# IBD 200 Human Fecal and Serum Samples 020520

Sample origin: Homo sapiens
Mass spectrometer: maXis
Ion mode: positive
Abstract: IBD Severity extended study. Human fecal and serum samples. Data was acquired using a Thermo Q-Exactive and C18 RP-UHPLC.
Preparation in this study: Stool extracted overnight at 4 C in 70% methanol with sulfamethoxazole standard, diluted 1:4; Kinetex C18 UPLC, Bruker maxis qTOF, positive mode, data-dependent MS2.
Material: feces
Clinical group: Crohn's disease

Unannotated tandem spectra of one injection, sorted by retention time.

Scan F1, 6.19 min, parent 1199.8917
Faint [below 10%]	358.2808; 417.2874; 434.2953; 590.4123; 611.9292; 612.4303; 612.9333; 777.5441; 778.0527; 786.5597; 795.5636; 796.0635; 804.5672; 805.0683; 805.5384; 806.5379; 809.5831
Moderate [10-40%]	357.2780; 416.2845; 433.2917; 611.4268; 807.5757; 808.5794
Intense [above 40% of base peak]	415.2815

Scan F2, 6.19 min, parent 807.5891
Faint [below 10%]	339.2691; 359.2853; 417.2873; 431.2466; 434.2944; 449.2565; 450.2612; 467.2681; 769.5054; 787.5203; 788.5212; 805.5312
Moderate [10-40%]	358.2814; 416.2849; 433.2918
Intense [above 40% of base peak]	357.2777; 415.2813

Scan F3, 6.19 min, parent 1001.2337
Faint [below 10%]	375.2888; 416.2876; 433.2919; 590.9113; 591.4121; 768.5452; 769.0547; 769.5435; 778.5555; 788.0626; 797.0687; 808.5728; 841.5494
Moderate [10-40%]	358.2808; 415.2798; 590.4065; 599.4131; 599.9180; 612.4306; 777.5524; 778.0497; 786.5565; 787.0576; 787.5591; 795.5623; 796.0633; 796.5640; 804.5670; 805.0687; 805.5585; 806.0683; 806.5351; 807.5759
Intense [above 40% of base peak]	357.2783; 611.4278; 611.9305

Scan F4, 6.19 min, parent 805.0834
Faint [below 10%]	359.2848; 375.2861; 417.2881; 434.2963; 769.5082; 787.5187; 788.5231
Moderate [10-40%]	358.2808; 416.2839; 433.2920
Intense [above 40% of base peak]	357.2778; 415.2811

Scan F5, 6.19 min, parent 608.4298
Faint [below 10%]	149.1300; 161.1290; 181.1225; 195.1370; 201.1618; 215.1779; 221.1529; 243.2090; 247.1693; 275.2003; 339.2651; 355.2629; 359.2857; 375.2880; 413.2393; 415.2809; 431.2459; 432.2534; 433.2904; 450.2603; 451.2610; 467.2664; 468.2706
Moderate [10-40%]	358.2804; 449.2570
Intense [above 40% of base peak]	357.2777

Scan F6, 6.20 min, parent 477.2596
Faint [below 10%]	357.2787; 396.2275; 414.2385; 431.1824; 433.2538; 451.2658; 453.2441; 468.2749
Moderate [10-40%]	395.2267; 413.2361; 432.2491; 450.2592; 467.2681
Intense [above 40% of base peak]	431.2470; 449.2567

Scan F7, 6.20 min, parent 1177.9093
Faint [below 10%]	339.2682; 359.2849; 376.2911; 377.2933; 393.2993; 394.3036; 749.5740; 750.5784; 767.5864; 768.5862; 786.5972; 787.6031
Moderate [10-40%]	358.2812; 375.2882; 785.5940
Intense [above 40% of base peak]	357.2780

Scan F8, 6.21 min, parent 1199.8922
Faint [below 10%]	357.2781; 358.2806; 375.2903; 417.2893; 434.2941; 435.2940; 611.4287; 611.9321; 612.4298; 804.5649; 805.0611; 809.5803; 810.5798
Moderate [10-40%]	416.2857; 433.2922; 807.5759; 808.5787
Intense [above 40% of base peak]	415.2812

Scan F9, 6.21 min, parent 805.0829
Faint [below 10%]	339.2661; 358.2806; 359.2844; 375.2861; 417.2906; 434.2940; 769.5116; 787.5158; 788.5182
Moderate [10-40%]	357.2778; 416.2844; 433.2914
Intense [above 40% of base peak]	415.2814

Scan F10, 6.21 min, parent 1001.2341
Faint [below 10%]	375.2840; 581.4151; 581.9041; 590.4123; 591.4094; 599.9141; 608.9186; 612.4299; 768.5358; 769.0511; 778.0599; 787.5329; 797.0739; 806.0591; 806.5349; 808.5851; 823.5439; 841.5491; 842.5565
Moderate [10-40%]	358.2796; 415.2841; 590.9156; 599.4154; 777.5500; 786.5551; 787.0506; 795.5676; 796.0607; 796.5653; 804.5664; 805.0663; 805.5539; 807.5616
Intense [above 40% of base peak]	357.2781; 611.4290; 611.9308

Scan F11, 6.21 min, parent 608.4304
Faint [below 10%]	161.1268; 163.1449; 189.1612; 201.1608; 203.1820; 215.1786; 247.1678; 275.1973; 339.2666; 340.2745; 359.2812; 415.2804; 431.2475; 432.2490; 450.2636; 451.2640; 467.2653; 468.2701
Moderate [10-40%]	358.2807; 449.2562
Intense [above 40% of base peak]	357.2776

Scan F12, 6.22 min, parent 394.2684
Faint [below 10%]	109.1003; 177.1281; 186.0450; 247.1688
Moderate [10-40%]	107.0854; 135.1158; 147.1125; 149.1300; 161.1326; 173.1281; 189.1605; 195.1364; 201.1622; 207.1457; 215.1813; 275.2033; 289.2168; 358.2890
Intense [above 40% of base peak]	357.2758

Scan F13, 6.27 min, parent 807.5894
Faint [below 10%]	124.0785; 357.2791; 358.2684; 415.2119; 417.2867; 434.2943; 449.2575; 787.5200
Moderate [10-40%]	416.2839; 433.2924
Intense [above 40% of base peak]	415.2800

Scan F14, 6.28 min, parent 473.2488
Faint [below 10%]	80.9468; 82.9428; 263.1169; 325.1719; 357.2786; 414.2374; 416.2814; 432.2456
Moderate [10-40%]	395.2304; 413.2361; 450.2558; 467.2625
Intense [above 40% of base peak]	431.2471; 449.2556

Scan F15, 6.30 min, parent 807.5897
Faint [below 10%]	417.2784; 449.2599; 722.9550
Moderate [10-40%]	416.2818; 433.2953
Intense [above 40% of base peak]	415.2823

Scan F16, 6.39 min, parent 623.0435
Faint [below 10%]	125.9896; 353.9565; 457.9843; 478.9745; 541.0126
Moderate [10-40%]	393.9696; 413.9749; 415.9708; 455.9877; 475.9884; 477.9871; 558.0182
Intense [above 40% of base peak]	540.0051

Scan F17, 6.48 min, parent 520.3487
Faint [below 10%]	81.0682; 95.0852; 105.1079; 109.1003; 124.9972; 154.8855; 185.0760; 258.1078; 337.2708; 338.2759; 473.2852; 502.3265
Moderate [10-40%]	86.0963; 104.1057
Intense [above 40% of base peak]	184.0715

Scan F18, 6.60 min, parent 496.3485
Faint [below 10%]	124.9998; 155.0069
Moderate [10-40%]	185.0755; 313.2687
Intense [above 40% of base peak]	184.0706

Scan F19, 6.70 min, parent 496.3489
Faint [below 10%]	86.0955; 105.1079; 124.9996; 181.0239; 186.0755; 240.0960; 258.1082; 313.2704; 419.2537; 478.3329; 479.3445
Moderate [10-40%]	104.1058; 185.0732
Intense [above 40% of base peak]	184.0717

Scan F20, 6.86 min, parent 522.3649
Faint [below 10%]	86.0950; 251.1669; 479.2505; 504.3484
Moderate [10-40%]	124.9991
Intense [above 40% of base peak]	104.1059; 184.0720

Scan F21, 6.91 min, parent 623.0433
Faint [below 10%]	289.9424; 290.9307; 331.9529; 333.9518; 351.9595; 373.9618; 413.9749; 457.9831
Moderate [10-40%]	393.9718; 415.9690; 455.9867; 475.9939; 477.9904; 541.0087; 558.0164
Intense [above 40% of base peak]	540.0052

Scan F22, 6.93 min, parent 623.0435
Faint [below 10%]	125.9904; 289.9391; 333.9457; 351.9582; 353.9551; 373.9669; 415.9717; 494.0092; 602.0229
Moderate [10-40%]	331.9523; 393.9681; 413.9787; 455.9874; 475.9927; 541.0075; 558.0184
Intense [above 40% of base peak]	477.9866; 540.0065

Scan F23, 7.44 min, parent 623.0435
Faint [below 10%]	291.9373; 309.9495; 331.9495; 351.9532; 413.9722; 457.9818
Moderate [10-40%]	393.9709; 415.9682; 455.9862; 475.9914; 478.9883; 541.0076; 558.0147
Intense [above 40% of base peak]	477.9860; 540.0059

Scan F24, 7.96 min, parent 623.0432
Faint [below 10%]	289.9423; 331.9527; 351.9554; 395.9638; 413.9741; 457.9854; 478.9861; 541.0046
Moderate [10-40%]	393.9701; 415.9675; 455.9850; 475.9962; 477.9897; 558.0157
Intense [above 40% of base peak]	540.0060

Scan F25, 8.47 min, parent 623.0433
Faint [below 10%]	269.9307; 291.9359; 331.9543; 349.9603; 415.9727; 457.9790; 478.9868; 541.0066
Moderate [10-40%]	351.9598; 393.9708; 413.9785; 455.9894; 475.9895; 477.9887; 558.0158
Intense [above 40% of base peak]	540.0043

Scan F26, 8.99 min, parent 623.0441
Faint [below 10%]	245.9366; 289.9357; 311.9484; 331.9543; 351.9638; 393.9697; 413.9736; 457.9812; 541.0138
Moderate [10-40%]	415.9711; 455.9876; 475.9938; 477.9880; 558.0135
Intense [above 40% of base peak]	540.0063

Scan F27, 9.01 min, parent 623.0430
Faint [below 10%]	331.9546; 351.9571; 413.9763; 478.9885
Moderate [10-40%]	393.9708; 415.9731; 455.9869; 475.9940; 541.0057; 558.0145
Intense [above 40% of base peak]	477.9908; 540.0063

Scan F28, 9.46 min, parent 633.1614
Moderate [10-40%]	225.0634
Intense [above 40% of base peak]	80.9462; 223.0643; 284.8133; 294.8561; 301.0570; 355.0692; 356.0680; 357.0675; 361.0186

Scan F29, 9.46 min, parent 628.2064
Faint [below 10%]	225.0473; 267.9997; 283.8375; 284.8107; 358.0714; 360.0333; 373.0852; 374.0819
Moderate [10-40%]	73.0472; 184.8854; 223.0623; 224.0650; 266.9957; 281.0503; 285.0070; 286.0110; 287.0022; 299.0630; 356.0664; 357.0699; 359.0287; 371.1035; 372.1050
Intense [above 40% of base peak]	355.0703

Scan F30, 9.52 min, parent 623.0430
Faint [below 10%]	331.9547; 373.9575; 395.9698; 413.9749; 457.9815; 541.0042; 559.0316
Moderate [10-40%]	393.9679; 415.9727; 455.9848; 475.9924; 558.0207
Intense [above 40% of base peak]	477.9885; 540.0046

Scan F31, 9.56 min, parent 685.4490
Intense [above 40% of base peak]	184.8858; 284.8110

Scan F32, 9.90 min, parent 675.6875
Faint [below 10%]	69.0678; 83.0838; 93.0696; 95.0849; 97.1016; 99.0798; 109.1001; 111.0801; 111.1162; 114.0900; 125.0949; 125.1307; 135.1153; 137.1322; 142.1197; 149.1341; 151.1426; 156.1385; 156.1536; 185.1748; 195.0949; 212.1979; 219.2144; 226.2144; 233.2302; 240.2300; 268.1304; 268.2598; 303.3037; 304.3085; 322.3154; 340.3490; 360.3297
Moderate [10-40%]	321.3132; 339.3440
Intense [above 40% of base peak]	338.3394

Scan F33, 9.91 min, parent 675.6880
Faint [below 10%]	69.0693; 83.0853; 95.0860; 97.0984; 100.0732; 109.0991; 111.0790; 111.1147; 114.0928; 121.0980; 125.0942; 125.1320; 128.1068; 137.1310; 139.1095; 142.1239; 149.1299; 153.1254; 156.1393; 163.1438; 207.2097; 209.1822; 212.2034; 219.2062; 220.2173; 240.2324; 254.2470; 282.2767; 284.8183; 304.3034; 322.3203; 323.3245
Moderate [10-40%]	303.3034; 321.3176; 339.3419
Intense [above 40% of base peak]	338.3408

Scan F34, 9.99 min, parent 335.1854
Moderate [10-40%]	71.0852; 85.1006; 86.0590; 93.0690; 97.0643; 100.0735; 107.0835; 123.1164; 125.0944; 137.1295; 139.1101; 142.1206; 153.1244; 156.1356; 163.1463; 167.1418; 177.1614; 191.1785; 205.1954; 268.2599; 296.3296
Intense [above 40% of base peak]	69.0695; 81.0694; 83.0843; 95.0850; 97.0996; 109.1002; 111.0787; 111.1163; 114.0900; 121.0993; 128.1048; 135.1148; 149.1306; 303.3027; 321.3112

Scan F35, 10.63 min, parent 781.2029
Intense [above 40% of base peak]	158.9606; 167.0648; 247.0979; 297.0828; 299.0602; 355.0756; 356.0684; 359.0269; 361.0284; 373.1042; 429.1020; 779.4949

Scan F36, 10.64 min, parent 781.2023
Moderate [10-40%]	223.0593; 266.9973; 300.0597; 300.0812; 320.1954; 360.0262; 372.1090; 374.1011; 445.1219
Intense [above 40% of base peak]	80.9468; 197.0780; 271.1129; 295.1132; 301.0593; 355.0627; 356.0711; 357.0594; 358.0630; 371.0998

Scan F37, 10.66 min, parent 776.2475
Moderate [10-40%]	123.0388; 211.0951; 223.0618; 224.0589; 225.0386; 225.0580; 267.0011; 271.1118; 281.0518; 282.0451; 285.0085; 287.0070; 297.0796; 300.0617; 341.0165; 357.0696; 358.0582; 359.0255; 359.0609; 360.0361; 372.1046; 373.0996; 374.0999; 415.0248; 429.0849; 430.0853; 431.0855; 445.1080; 445.1466; 446.1133
Intense [above 40% of base peak]	299.0634; 355.0685; 356.0666; 371.0981

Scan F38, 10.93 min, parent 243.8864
Faint [below 10%]	114.9550; 116.9715; 135.9660; 137.9825; 161.9690; 165.1097; 189.1189; 210.8814; 228.8910
Moderate [10-40%]	115.9640; 133.9754; 148.0842
Intense [above 40% of base peak]	124.0852

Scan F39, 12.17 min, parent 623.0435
Faint [below 10%]	80.9498; 123.0396; 158.9625; 177.0891; 205.0437; 206.8910; 218.9173; 279.1196; 288.9464; 289.9364; 311.1502; 318.9721; 331.9586; 336.9744; 351.9538; 413.9785; 475.9881; 619.3968
Moderate [10-40%]	90.9750; 216.9225; 226.9462; 393.9659; 415.9716; 477.9879; 541.0042; 558.0168
Intense [above 40% of base peak]	540.0064; 623.0342

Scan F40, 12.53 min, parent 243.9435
Faint [below 10%]	107.9691; 115.9634; 125.0659; 133.9734; 182.0945
Moderate [10-40%]	83.0594; 148.0847; 165.1089
Intense [above 40% of base peak]	124.0851
